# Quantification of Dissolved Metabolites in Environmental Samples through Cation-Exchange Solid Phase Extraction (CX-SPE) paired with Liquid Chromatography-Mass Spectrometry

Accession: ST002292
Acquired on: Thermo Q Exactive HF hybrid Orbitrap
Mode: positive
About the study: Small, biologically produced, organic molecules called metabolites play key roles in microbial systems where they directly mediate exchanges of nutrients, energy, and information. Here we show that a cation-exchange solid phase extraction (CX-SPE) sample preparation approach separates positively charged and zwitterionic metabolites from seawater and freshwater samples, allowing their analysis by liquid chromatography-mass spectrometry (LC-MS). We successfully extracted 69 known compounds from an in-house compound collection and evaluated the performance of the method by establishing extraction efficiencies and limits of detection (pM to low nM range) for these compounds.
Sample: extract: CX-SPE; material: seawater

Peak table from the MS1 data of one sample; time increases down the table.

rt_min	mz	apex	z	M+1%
4.22	113.060	2.1e4	-	-
4.22	101.080	1.9e4	-	-
4.22	244.118	1.8e4	-	-
4.23	80.050	1.1e5	-	-
4.23	294.952	4.5e4	-	-
4.23	251.985	2.2e4	-	-
4.23	412.993	2.0e4	-	-
4.23	240.123	1.7e4	-	-
4.23	170.093	1.7e4	-	-
4.23	416.374	1.7e4	-	-
4.23	243.134	1.7e4	-	-
4.25	208.097	2.2e4	-	-
4.25	106.066	1.9e4	-	-
4.25	73.085	1.7e4	-	-
4.25	132.056	1.7e4	-	-
4.26	252.049	2.7e4	-	-
4.26	196.097	2.6e4	-	-
4.26	150.078	2.6e4	-	-
4.26	177.113	2.1e4	-	-
4.26	261.160	1.7e4	-	-
4.26	240.233	1.7e4	-	-
4.26	179.064	1.7e4	-	-
4.28	177.033	2.6e4	-	-
4.28	144.928	2.6e4	-	-
4.30	258.080	3.2e4	-	-
4.30	116.090	2.5e4	-	-
4.30	149.060	1.9e4	-	-
4.31	98.084	7.4e4	-	-
4.31	423.120	2.7e4	-	-
4.31	237.123	2.2e4	-	-
4.31	663.453	2.1e4	-	-
4.31	114.067	2.1e4	-	-
4.31	357.967	1.8e4	-	-
4.33	105.045	1.0e5	-	-
4.33	226.122	3.0e4	-	-
4.33	141.102	1.9e4	-	-
4.33	143.154	1.9e4	-	-
4.34	173.140	2.8e4	-	-
4.34	382.201	2.6e4	-	-
4.34	78.956	2.2e4	-	-
